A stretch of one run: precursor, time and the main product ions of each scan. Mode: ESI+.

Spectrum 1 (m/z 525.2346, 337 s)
99.0446 / 68, 115.0733 / 68
123.0448 / 65, 143.1084 / 79
150.1134 / 62, 163.0767 / 100
192.1228 / 68, 199.1676 / 76
201.1498 / 59, 205.1568 / 74
227.0560 / 59, 233.1025 / 62
252.1385 / 71, 261.1136 / 62
271.0764 / 74, 278.0506 / 62
303.0732 / 62, 351.1877 / 68
371.2011 / 71, 385.9275 / 62
399.2342 / 71, 419.1041 / 62
466.2485 / 71, 474.3631 / 62
489.2951 / 65, 492.3011 / 65
504.3197 / 62, 507.3514 / 65

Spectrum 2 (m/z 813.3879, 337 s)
115.0754 / 43, 119.0861 / 74
129.0705 / 72, 132.0863 / 44
155.0876 / 52, 156.0936 / 43
162.1451 / 44, 165.0697 / 43
167.0868 / 46, 169.1131 / 52
197.1348 / 44, 210.1389 / 44
237.1327 / 72, 244.1337 / 43
246.1664 / 54, 281.2158 / 44
311.2028 / 56, 372.2275 / 61
436.2781 / 44, 453.2251 / 91
506.1341 / 44, 514.2399 / 67
573.2689 / 100, 625.6406 / 43
689.4004 / 43, 733.3624 / 87
763.2900 / 46, 810.4749 / 57

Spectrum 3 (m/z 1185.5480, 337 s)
117.0696 / 53, 135.0781 / 40
159.1138 / 55, 193.1024 / 77
219.1244 / 49, 221.1273 / 48
245.1329 / 45, 276.1476 / 37
443.2504 / 64, 503.2901 / 45
585.2784 / 40, 645.3120 / 39
705.3245 / 76, 706.3140 / 37
825.3666 / 85, 885.3843 / 55
895.1655 / 41, 945.4113 / 47
946.3965 / 100, 1005.4285 / 56
1065.4492 / 43, 1067.4368 / 63
1125.4694 / 64, 1126.4514 / 67
1126.5040 / 44, 1180.5360 / 44
1181.5231 / 83, 1183.5354 / 47

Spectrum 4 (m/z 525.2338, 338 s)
97.0680 / 21, 109.0639 / 18
131.0828 / 18, 133.0982 / 19
135.1174 / 22, 143.1061 / 32
149.0945 / 20, 190.9891 / 18
192.1256 / 19, 199.1685 / 100
204.0959 / 23, 211.1229 / 18
217.1599 / 23, 220.2000 / 22
222.1278 / 20, 233.0630 / 21
245.1910 / 25, 285.1638 / 24
303.2359 / 19, 305.0869 / 19
355.6956 / 29, 371.2088 / 19
387.1823 / 20, 404.6752 / 22
464.1986 / 21, 507.3358 / 31
523.3312 / 21, 523.3750 / 19

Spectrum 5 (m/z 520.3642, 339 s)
98.9844 / 12, 104.1074 / 82
105.0340 / 9, 106.0368 / 6
117.0901 / 18, 119.0940 / 6
124.9984 / 65, 125.0999 / 7
163.0753 / 57, 184.0306 / 5
184.0737 / 100, 185.0756 / 19
213.1326 / 5, 221.1159 / 5
265.1082 / 12, 266.1074 / 7
296.9778 / 5, 313.0956 / 6
323.1471 / 8, 368.3033 / 5
369.1288 / 15, 381.1345 / 7
480.4712 / 5, 502.3288 / 32
503.3333 / 13, 507.5008 / 6
517.3090 / 7, 518.3117 / 8

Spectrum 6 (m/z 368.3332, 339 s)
91.0545 / 13, 98.0243 / 11
106.0522 / 14, 106.0863 / 27
107.0476 / 10, 109.1018 / 13
123.0735 / 12, 135.1175 / 13
146.9996 / 11, 186.1133 / 11
203.0606 / 11, 224.1325 / 11
226.1582 / 12, 245.1911 / 14
253.1467 / 14, 254.1695 / 11
267.1516 / 12, 277.2132 / 16
281.2325 / 11, 282.2737 / 26
307.2627 / 79, 308.3083 / 14
311.1110 / 13, 327.1712 / 11
349.6656 / 14, 351.2525 / 32
365.1343 / 15, 366.1389 / 100

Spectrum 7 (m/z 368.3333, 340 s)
88.0732 / 8, 92.0571 / 7
105.0677 / 7, 106.0856 / 20
115.9045 / 7, 149.0217 / 8
155.1116 / 6, 167.1119 / 8
180.1139 / 6, 183.1067 / 8
197.1042 / 6, 229.0648 / 7
243.0756 / 7, 259.0360 / 6
270.0823 / 7, 275.2036 / 10
277.2189 / 8, 306.2034 / 6
307.2629 / 70, 308.2689 / 24
309.2840 / 6, 314.1061 / 6
319.2084 / 7, 331.1899 / 7
331.2693 / 6, 334.2506 / 6
365.1310 / 16, 366.1402 / 100

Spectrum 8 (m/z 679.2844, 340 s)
147.1105 / 4, 167.1016 / 5
192.0926 / 4, 195.1052 / 4
200.1501 / 4, 210.1909 / 4
215.1006 / 7, 249.0385 / 4
265.1545 / 4, 267.1658 / 4
331.1969 / 5, 336.1945 / 4
337.1045 / 41, 338.1086 / 8
349.2122 / 5, 351.1193 / 25
353.1617 / 4, 358.1636 / 4
365.1350 / 100, 365.1872 / 4
366.1352 / 36, 402.1516 / 7
463.2655 / 5, 501.3195 / 4
511.2553 / 5, 545.1609 / 5
661.4540 / 5, 677.3953 / 7

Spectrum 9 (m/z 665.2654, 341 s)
109.0605 / 5, 129.0579 / 6
147.0815 / 7, 195.1162 / 5
197.1377 / 6, 208.1263 / 5
227.1207 / 6, 228.1298 / 5
232.0564 / 7, 242.1619 / 5
294.1782 / 5, 320.1640 / 5
320.1996 / 6, 320.2498 / 5
331.6746 / 6, 337.1037 / 47
338.1083 / 12, 351.1204 / 100
352.1235 / 31, 385.2990 / 5
405.2274 / 5, 466.7252 / 5
541.7078 / 6, 624.3931 / 8
645.4638 / 5, 651.2909 / 5
663.3422 / 7, 663.4124 / 6

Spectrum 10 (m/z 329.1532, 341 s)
91.0545 / 7, 105.0340 / 24
119.0493 / 43, 147.1177 / 7
149.0600 / 100, 163.0752 / 27
164.0817 / 16, 175.1455 / 6
179.1838 / 7, 181.1212 / 6
183.0609 / 6, 191.0193 / 6
197.1293 / 7, 205.1113 / 6
208.1779 / 6, 247.2032 / 7
251.2018 / 7, 253.1909 / 6
267.0910 / 6, 279.2322 / 6
285.2806 / 8, 291.1861 / 8
292.9076 / 7, 293.2070 / 6
295.2281 / 11, 319.6839 / 6
326.3301 / 8, 327.3376 / 7

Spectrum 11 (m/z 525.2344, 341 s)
105.0656 / 67, 119.0831 / 51
122.0675 / 56, 129.0534 / 54
135.0782 / 51, 139.0116 / 51
147.1195 / 54, 171.1220 / 62
181.0810 / 59, 185.0786 / 77
210.1217 / 72, 229.1911 / 54
243.1747 / 62, 248.1638 / 56
259.2087 / 56, 261.1329 / 64
316.1814 / 64, 338.2755 / 62
354.2048 / 56, 386.2831 / 54
392.2849 / 100, 428.3453 / 56
449.2596 / 59, 471.3023 / 54
473.3677 / 59, 507.3157 / 54
519.2659 / 56, 523.3235 / 69

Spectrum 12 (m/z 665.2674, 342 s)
179.0002 / 4, 186.0075 / 6
196.0644 / 5, 245.9388 / 4
249.1138 / 4, 293.2310 / 5
298.1713 / 5, 337.1050 / 88
338.1081 / 11, 339.1118 / 5
339.1793 / 4, 351.1213 / 100
352.1237 / 24, 352.1796 / 7
353.1247 / 8, 367.2281 / 4
377.1083 / 4, 430.1000 / 4
504.3571 / 4, 505.7585 / 4

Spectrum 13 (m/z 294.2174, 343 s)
95.0473 / 60, 107.0867 / 55
112.0373 / 60, 161.0609 / 55
164.0724 / 62, 181.1560 / 52
201.1696 / 55, 219.1781 / 87
224.1414 / 55, 230.0859 / 47
236.0746 / 52, 237.2277 / 55
261.2246 / 38, 275.2002 / 50
276.2000 / 47, 277.2142 / 55
278.2198 / 55, 279.2322 / 100
283.1496 / 67

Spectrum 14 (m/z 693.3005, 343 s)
123.0757 / 6, 145.0999 / 6
163.0756 / 6, 167.1119 / 6
169.1330 / 7, 173.0981 / 6
243.1468 / 7, 272.2148 / 11
300.1486 / 6, 306.2033 / 6
337.1045 / 6, 351.1200 / 39
352.1247 / 15, 363.2157 / 6
364.0346 / 7, 364.2812 / 7
365.1342 / 100, 366.1380 / 27
381.1004 / 6, 429.2469 / 6
453.7970 / 7, 459.2430 / 6
479.2972 / 6, 509.0996 / 6
522.3331 / 6, 547.2145 / 6
560.3571 / 7, 691.2759 / 6

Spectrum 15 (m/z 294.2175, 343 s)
125.0946 / 46, 130.0786 / 57
133.0706 / 43, 133.1005 / 80
133.9666 / 43, 139.1123 / 43
145.1013 / 54, 150.0963 / 43
155.1462 / 50, 158.9558 / 43
159.1138 / 50, 165.1565 / 48
167.0655 / 52, 177.1588 / 46
205.1169 / 48, 209.1544 / 52
219.1714 / 100, 233.1875 / 48
248.2045 / 46, 251.0883 / 61
254.0458 / 52, 258.1853 / 48
261.1971 / 54, 262.1458 / 43
265.1449 / 50, 275.1989 / 65
278.2164 / 46, 285.0764 / 46

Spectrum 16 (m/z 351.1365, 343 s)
106.0317 / 42, 107.0866 / 58
125.1021 / 47, 133.1005 / 49
150.0622 / 53, 150.1385 / 33
151.0991 / 100, 155.9843 / 44
159.1220 / 53, 167.1426 / 49
175.1454 / 47, 184.0710 / 78
217.1335 / 44, 233.0873 / 42
233.1541 / 47, 237.1174 / 62
251.9396 / 49, 265.1870 / 44
267.0129 / 47, 288.2171 / 51
294.2039 / 31, 295.2123 / 60
349.1668 / 89, 349.2455 / 51
349.3643 / 44

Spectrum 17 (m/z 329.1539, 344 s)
95.0880 / 10, 105.0337 / 16
106.0378 / 9, 106.9838 / 8
109.0999 / 8, 119.0498 / 48
148.0693 / 12, 149.0588 / 100
150.0647 / 8, 163.0746 / 31
163.1111 / 8, 200.0965 / 8
214.1292 / 9, 217.1598 / 8
245.2221 / 8, 247.0562 / 8
257.1481 / 8, 267.2242 / 8
273.2280 / 8, 276.2057 / 10
277.2191 / 8, 289.1574 / 11
293.2087 / 12, 295.2029 / 8
296.2585 / 8, 300.2071 / 9
311.2224 / 8, 327.3384 / 11

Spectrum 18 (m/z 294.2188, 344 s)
125.0220 / 31, 129.1121 / 27
131.0896 / 34, 141.0938 / 31
145.1013 / 44, 146.1041 / 27
149.0939 / 33, 151.1161 / 29
160.9826 / 26, 161.0936 / 37
165.0875 / 27, 165.9341 / 27
171.1323 / 26, 191.1402 / 26
205.1197 / 29, 219.2126 / 31
223.1357 / 26, 225.0650 / 26
233.0751 / 29, 233.1944 / 23
247.2031 / 33, 249.2297 / 26
259.2031 / 27, 272.1806 / 34
277.2172 / 100, 279.2302 / 31
292.1984 / 29

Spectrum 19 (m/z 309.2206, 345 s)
123.0442 / 7, 137.0936 / 6
151.1142 / 4, 193.1229 / 100
194.1250 / 17, 291.1989 / 12
292.2038 / 5, 293.2088 / 4

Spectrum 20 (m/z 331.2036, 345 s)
105.0341 / 23, 149.0595 / 100
150.0630 / 6, 159.1237 / 5
239.2326 / 5, 313.2466 / 5

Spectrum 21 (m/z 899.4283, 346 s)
91.0545 / 82, 105.0717 / 72
114.0603 / 38, 129.0724 / 40
131.0851 / 63, 143.0846 / 100
145.0984 / 47, 195.1190 / 38
229.0647 / 38, 235.1433 / 65
277.1628 / 67, 277.2003 / 57
337.2119 / 38, 359.1952 / 58
395.1885 / 45, 399.2263 / 38
419.2182 / 55, 434.3285 / 40
541.2498 / 60, 565.8298 / 47
612.6348 / 38, 746.1993 / 48
779.3564 / 38, 847.9039 / 42
849.3563 / 55, 879.5222 / 42
895.4442 / 45, 896.4688 / 43

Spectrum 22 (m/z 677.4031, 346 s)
107.0846 / 7, 125.0621 / 6
145.0965 / 9, 161.0987 / 6
173.0965 / 6, 186.0916 / 6
189.1335 / 6, 207.1350 / 6
208.0890 / 7, 209.1055 / 6
235.1103 / 6, 261.1650 / 6
276.1641 / 6, 328.1716 / 6
333.2917 / 6, 334.2202 / 6
337.1060 / 53, 338.1086 / 26
345.7136 / 6, 362.2084 / 6
362.2463 / 6, 365.1365 / 100
366.1397 / 36, 401.1115 / 6
405.0353 / 6, 463.2696 / 6
516.3070 / 7, 641.4237 / 8

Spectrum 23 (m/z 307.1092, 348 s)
105.0338 / 21, 107.0863 / 10
108.0868 / 5, 109.1036 / 11
135.0822 / 8, 137.0951 / 7
139.0725 / 5, 151.1128 / 5
153.0881 / 24, 160.0959 / 5
163.0763 / 100, 164.0787 / 9
165.0874 / 23, 171.1037 / 8
177.1284 / 8, 179.1465 / 6
212.1178 / 6, 218.0103 / 5
227.1728 / 6, 245.1892 / 11
255.1021 / 5, 263.1985 / 16
273.1843 / 10, 286.1180 / 5
287.2121 / 5, 289.0378 / 7
291.1966 / 92, 292.1983 / 10

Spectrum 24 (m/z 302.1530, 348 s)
105.0324 / 28, 163.0757 / 100
164.0786 / 15

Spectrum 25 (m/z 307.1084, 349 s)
93.0728 / 35, 105.0350 / 42
109.0987 / 33, 121.1023 / 27
125.0999 / 32, 133.0845 / 28
136.0782 / 30, 152.9475 / 33
153.0824 / 29, 161.0154 / 28
163.0757 / 100, 164.0787 / 61
165.0904 / 34, 167.1170 / 30
169.0993 / 28, 175.1218 / 35
185.0569 / 29, 193.1217 / 28
200.0375 / 33, 237.9724 / 28
245.1848 / 37, 248.1701 / 28
263.1577 / 37, 267.1560 / 33
285.0027 / 33, 291.1917 / 57
291.2358 / 28, 292.1867 / 33

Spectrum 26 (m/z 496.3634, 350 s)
98.9835 / 7, 104.1074 / 55
111.0831 / 4, 124.9986 / 28
136.1200 / 4, 143.1036 / 5
166.0597 / 6, 184.0729 / 100
185.0750 / 7, 191.1045 / 4
197.1990 / 4, 237.1143 / 5
239.1577 / 5, 245.1287 / 4
249.7323 / 4, 261.1103 / 6
265.1352 / 4, 272.2101 / 5
331.2148 / 4, 337.2158 / 5
411.6967 / 5, 457.3743 / 4
477.2922 / 5, 478.3297 / 18
479.2471 / 4, 479.3365 / 10
491.9482 / 5, 494.2970 / 7

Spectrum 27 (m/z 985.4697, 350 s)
120.0876 / 51, 131.0843 / 79
134.0725 / 59, 155.0595 / 55
169.1010 / 68, 193.1217 / 57
205.0931 / 89, 213.1304 / 51
234.8877 / 55, 241.1018 / 51
273.1656 / 53, 283.1796 / 47
303.2124 / 83, 304.2212 / 53
423.2598 / 55, 452.2564 / 51
483.2292 / 47, 483.2686 / 47
489.3014 / 47, 565.2793 / 100
611.8475 / 55, 644.1257 / 49
745.3319 / 92, 746.3369 / 62
805.3473 / 64, 905.4390 / 51
981.4786 / 47, 982.4655 / 53

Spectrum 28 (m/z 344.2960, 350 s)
105.0342 / 66, 106.0464 / 4
106.0849 / 15, 107.0393 / 8
141.0915 / 6, 152.1543 / 7
157.0838 / 8, 163.0762 / 100
164.0804 / 20, 165.0824 / 8
216.1794 / 7, 223.1364 / 6
247.1719 / 8, 251.1607 / 6
256.9218 / 6, 283.2646 / 49
284.2598 / 14, 285.2645 / 6
287.1076 / 7, 288.1192 / 7
293.2116 / 7, 297.2953 / 10
311.0933 / 6, 341.3522 / 4
342.3650 / 7, 342.6888 / 6

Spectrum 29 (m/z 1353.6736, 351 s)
105.0695 / 33, 167.0887 / 56
171.1157 / 48, 194.1066 / 32
208.1241 / 36, 209.1297 / 33
247.1478 / 33, 255.1371 / 33
293.1594 / 36, 353.2213 / 35
369.7163 / 35, 388.1570 / 32
431.1932 / 32, 435.2698 / 43
478.2651 / 51, 615.3314 / 49
675.3514 / 36, 736.3811 / 36
877.3909 / 68, 997.4370 / 39
1058.4716 / 39, 1117.4860 / 43
1128.6122 / 33, 1177.4874 / 61
1237.5247 / 100, 1238.5239 / 37
1297.5433 / 91, 1298.5470 / 55

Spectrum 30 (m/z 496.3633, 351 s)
98.9861 / 9, 99.0802 / 8
104.1067 / 70, 105.1119 / 9
119.0136 / 8, 122.0960 / 10
123.0425 / 10, 125.0001 / 42
135.1127 / 9, 166.0612 / 14
184.0739 / 100, 185.0746 / 15
199.1470 / 7, 255.2418 / 9
281.1256 / 10, 302.1564 / 8
314.2714 / 11, 315.1708 / 8
343.1562 / 8, 348.6808 / 9
365.1657 / 9, 379.2539 / 9
380.2380 / 9, 410.8941 / 9
461.2914 / 8, 478.3302 / 13
493.3158 / 15, 494.2393 / 8

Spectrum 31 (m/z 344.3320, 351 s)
93.0804 / 10, 105.0331 / 99
106.0851 / 19, 107.0919 / 10
163.0752 / 100, 164.0792 / 21
164.9189 / 10, 165.0798 / 9
177.0900 / 8, 191.1044 / 9
193.1658 / 8, 223.1689 / 9
240.2411 / 9, 246.1819 / 9
249.1042 / 9, 262.1972 / 8
271.2334 / 10, 283.2636 / 79
284.2737 / 14, 288.1393 / 10
294.1337 / 9, 303.1734 / 9
311.6721 / 8, 326.3407 / 10
328.2867 / 9, 341.3552 / 12
342.2140 / 15, 342.3498 / 10

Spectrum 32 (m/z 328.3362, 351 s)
122.0652 / 5, 137.1332 / 5
149.0589 / 20, 157.0838 / 5
182.1258 / 5, 183.1011 / 5
185.0947 / 4, 191.1869 / 6
198.1270 / 5, 203.0717 / 5
237.0683 / 5, 239.2378 / 5
265.2193 / 4, 271.2301 / 5
277.2156 / 5, 280.3019 / 8
285.2816 / 11, 286.2726 / 7
292.1593 / 5, 293.2069 / 5
293.2878 / 5, 295.2327 / 5
296.1934 / 6, 310.3101 / 100
311.3123 / 30, 319.1791 / 5
325.9673 / 6, 326.1324 / 5

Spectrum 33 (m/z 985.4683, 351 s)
92.0608 / 49, 104.1078 / 85
131.0751 / 58, 143.0703 / 57
145.1026 / 100, 159.1196 / 62
167.0848 / 68, 183.1161 / 83
185.1434 / 53, 205.0991 / 85
207.1156 / 79, 219.1331 / 51
225.1634 / 87, 303.2149 / 70
363.2244 / 92, 365.1429 / 49
387.2212 / 49, 423.2514 / 77
424.2604 / 53, 445.2326 / 64
565.2822 / 74, 626.3020 / 83
671.4545 / 75, 674.6591 / 53
745.3527 / 53, 805.3418 / 57
903.4327 / 60, 982.4848 / 75

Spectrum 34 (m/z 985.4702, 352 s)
115.0519 / 68, 131.0828 / 89
145.1028 / 100, 149.0580 / 73
191.0881 / 65, 193.1010 / 86
199.1498 / 65, 206.1107 / 86
243.1383 / 95, 245.1038 / 68
247.1281 / 65, 251.1481 / 65
254.1599 / 68, 259.1382 / 73
277.2091 / 78, 303.2119 / 65
322.2270 / 81, 364.2314 / 97
379.1457 / 68, 423.2456 / 70
424.2586 / 89, 505.2679 / 81
625.2914 / 100, 696.3450 / 70
726.4482 / 92, 745.3367 / 68
918.4007 / 68, 982.4845 / 70

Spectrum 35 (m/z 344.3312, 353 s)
105.0328 / 52, 117.0760 / 6
155.1077 / 13, 158.9934 / 6
163.0754 / 100, 164.0791 / 16
173.1121 / 6, 195.0800 / 7
205.1396 / 7, 221.1894 / 7
225.0859 / 6, 239.1393 / 6
241.2345 / 6, 246.9937 / 6
261.1217 / 6, 283.2698 / 11
284.2948 / 6, 285.2661 / 6
287.2053 / 6, 297.2929 / 8
307.1154 / 6, 322.6626 / 7
325.2807 / 8, 326.2996 / 6
329.2529 / 6, 342.3613 / 7

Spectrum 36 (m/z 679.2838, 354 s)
167.1041 / 4, 337.1052 / 100
337.2007 / 4, 338.1111 / 23
339.1096 / 5, 365.1357 / 88
366.1375 / 19, 367.1443 / 6

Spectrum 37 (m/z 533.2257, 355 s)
105.0338 / 18, 163.0757 / 11
362.1281 / 100, 363.1298 / 12
399.1101 / 5, 503.1371 / 24
504.1425 / 10

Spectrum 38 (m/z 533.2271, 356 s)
105.0342 / 22, 160.9911 / 6
163.0757 / 8, 362.1280 / 100
363.1302 / 17, 364.1217 / 6
399.1125 / 6, 503.1378 / 33
504.1428 / 9, 531.3666 / 6

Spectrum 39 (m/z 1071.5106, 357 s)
107.0879 / 79, 131.0867 / 58
135.0781 / 53, 141.0679 / 51
147.1200 / 39, 157.0977 / 32
171.1187 / 52, 183.1136 / 40
193.0979 / 35, 195.1196 / 48
206.9547 / 32, 207.1167 / 36
222.1366 / 44, 274.1646 / 44
389.2436 / 100, 410.1932 / 35
479.9655 / 34, 651.3060 / 44
711.3336 / 61, 712.3434 / 48
749.3742 / 35, 831.3753 / 44
891.3897 / 42, 951.4248 / 45
989.4649 / 34, 991.4573 / 38
1068.4956 / 35, 1068.5386 / 44

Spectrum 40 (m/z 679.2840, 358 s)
120.0788 / 5, 143.0846 / 5
337.1053 / 62, 338.1063 / 13
339.1167 / 5, 356.2130 / 5
365.1350 / 100, 366.1416 / 14
367.1356 / 5, 381.1948 / 4
383.1055 / 5, 417.2134 / 5
677.3811 / 7

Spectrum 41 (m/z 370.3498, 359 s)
88.0760 / 30, 106.0876 / 46
111.0796 / 24, 127.0756 / 25
129.0556 / 26, 141.0867 / 26
155.1040 / 23, 159.1388 / 22
163.0740 / 41, 163.1466 / 22
165.0875 / 22, 166.1314 / 23
173.1095 / 24, 183.1388 / 51
186.1213 / 26, 189.1662 / 23
190.8928 / 23, 251.2372 / 33
271.2465 / 27, 273.9119 / 23
279.2366 / 35, 281.1523 / 27
309.2796 / 100, 311.0582 / 27
315.2509 / 27, 337.2777 / 23
353.2657 / 46, 367.2739 / 26

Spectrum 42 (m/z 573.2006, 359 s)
105.0329 / 91, 106.0399 / 46
109.0646 / 48, 109.1041 / 44
111.0838 / 46, 125.0576 / 54
125.0932 / 44, 135.0822 / 43
137.1355 / 46, 171.1011 / 43
193.0839 / 44, 193.1148 / 43
205.1111 / 43, 227.1275 / 56
231.1002 / 43, 261.1075 / 74
269.1484 / 48, 280.1730 / 52
285.2946 / 43, 293.2082 / 78
337.1054 / 100, 338.1053 / 46
365.1324 / 87, 380.2071 / 54
399.2459 / 65, 410.1126 / 44
523.3466 / 50, 529.3127 / 52

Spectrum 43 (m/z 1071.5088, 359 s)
117.0717 / 50, 129.0699 / 44
131.0896 / 96, 167.0783 / 56
185.1353 / 46, 193.1023 / 75
207.1321 / 54, 219.1390 / 52
273.1665 / 58, 345.1997 / 48
363.1624 / 46, 449.2652 / 71
487.1311 / 46, 536.0674 / 50
591.2893 / 54, 601.3139 / 48
651.3133 / 100, 661.2939 / 50
687.8036 / 46, 700.4484 / 54
711.3263 / 62, 771.3524 / 79
776.3912 / 54, 812.3648 / 46
952.4426 / 50, 998.5566 / 50
1068.5132 / 48, 1069.5112 / 54

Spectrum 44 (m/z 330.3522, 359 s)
105.0340 / 21, 109.0979 / 5
120.9257 / 4, 137.0936 / 4
148.9585 / 5, 149.0598 / 100
149.1041 / 4, 149.1357 / 5
150.0660 / 5, 155.1387 / 4
169.1975 / 7, 218.0631 / 5
224.0698 / 4, 253.2121 / 8
268.2945 / 4, 271.2301 / 4
289.1798 / 5, 294.3213 / 4
308.1336 / 5, 312.3241 / 13
313.3268 / 9, 328.1838 / 4

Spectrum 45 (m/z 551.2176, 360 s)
105.0337 / 30, 149.0595 / 100
150.0621 / 9, 193.0857 / 44
194.0895 / 7, 341.0997 / 6
385.1263 / 4

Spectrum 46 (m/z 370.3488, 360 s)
88.0741 / 18, 93.0497 / 18
105.0696 / 20, 106.0522 / 17
106.0848 / 17, 111.1152 / 17
121.1001 / 19, 139.1428 / 17
173.0964 / 25, 173.1382 / 32
183.1420 / 19, 189.0513 / 25
218.0895 / 18, 222.9760 / 20
259.1509 / 18, 284.1582 / 19
306.1892 / 20, 309.2816 / 100
310.2817 / 31, 320.2990 / 25
330.1482 / 20, 331.2220 / 18
333.2877 / 18, 336.3230 / 20
341.1887 / 20, 352.2822 / 37
353.2612 / 20, 354.3318 / 18

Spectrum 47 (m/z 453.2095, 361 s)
105.0329 / 80, 107.0845 / 91
121.0657 / 100, 133.0875 / 77
144.0780 / 55, 155.1015 / 50
166.0853 / 61, 176.1018 / 73
177.1163 / 61, 188.1030 / 55
248.1292 / 59, 253.1433 / 86
254.1408 / 52, 265.1675 / 50
271.1410 / 52, 283.1962 / 68
293.1967 / 52, 295.0790 / 55
307.1432 / 55, 326.2043 / 50
337.9389 / 50, 346.1941 / 55
348.7254 / 57, 389.1367 / 55
390.2031 / 59, 410.1650 / 50
445.2708 / 89, 451.2337 / 70

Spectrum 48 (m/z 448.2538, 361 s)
105.0320 / 27, 133.0821 / 8
142.0709 / 7, 149.0607 / 59
150.0623 / 7, 161.0961 / 7
163.0754 / 100, 164.0781 / 21
193.0886 / 7, 233.1935 / 8
243.1684 / 12, 269.1516 / 7
269.2495 / 8, 287.1581 / 7
311.2055 / 7, 326.1755 / 7
355.8041 / 7, 359.0254 / 7
367.1555 / 8, 386.2281 / 8
390.0629 / 8, 395.2278 / 7
408.2064 / 8, 411.3537 / 8
428.2421 / 8, 429.3249 / 7
433.2019 / 12, 439.2147 / 7

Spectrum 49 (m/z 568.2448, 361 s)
105.0335 / 37, 106.0344 / 6
149.0592 / 100, 150.0638 / 13
193.0867 / 66, 194.0880 / 5
245.1381 / 6, 341.1011 / 49
342.1031 / 16, 385.1288 / 8
453.3395 / 5, 565.2789 / 6
565.3723 / 5, 566.3423 / 5

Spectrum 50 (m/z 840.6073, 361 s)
105.0737 / 32, 118.0807 / 31
125.0621 / 29, 160.9978 / 32
168.1389 / 28, 171.0933 / 28
175.0966 / 28, 177.1241 / 37
213.0367 / 32, 233.1912 / 69
234.1903 / 28, 257.1927 / 35
295.1440 / 31, 303.1216 / 28
305.1465 / 28, 365.1411 / 41
370.0299 / 29, 407.2470 / 29
417.0471 / 36, 423.2374 / 32
463.2659 / 32, 478.2727 / 31
517.2606 / 31, 691.9083 / 33
767.3877 / 28, 823.5468 / 100
824.5563 / 59, 838.5321 / 38

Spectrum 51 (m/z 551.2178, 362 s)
95.0861 / 9, 105.0327 / 35
106.0379 / 8, 129.0963 / 8
149.0589 / 100, 150.0659 / 13
154.9679 / 8, 163.0727 / 12
193.0860 / 28, 194.0876 / 10
195.0884 / 16, 202.0927 / 8
209.1170 / 11, 219.1391 / 9
247.0813 / 15, 282.1334 / 9
288.1901 / 9, 322.1414 / 8
341.0947 / 17, 380.2576 / 8
387.1392 / 9, 396.1851 / 11
404.1474 / 10, 424.7522 / 8
432.1888 / 9, 548.3638 / 12
549.3455 / 8, 549.3851 / 9

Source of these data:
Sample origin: Homo sapiens
Mass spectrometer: maXis
Material: skin swab
Dataset: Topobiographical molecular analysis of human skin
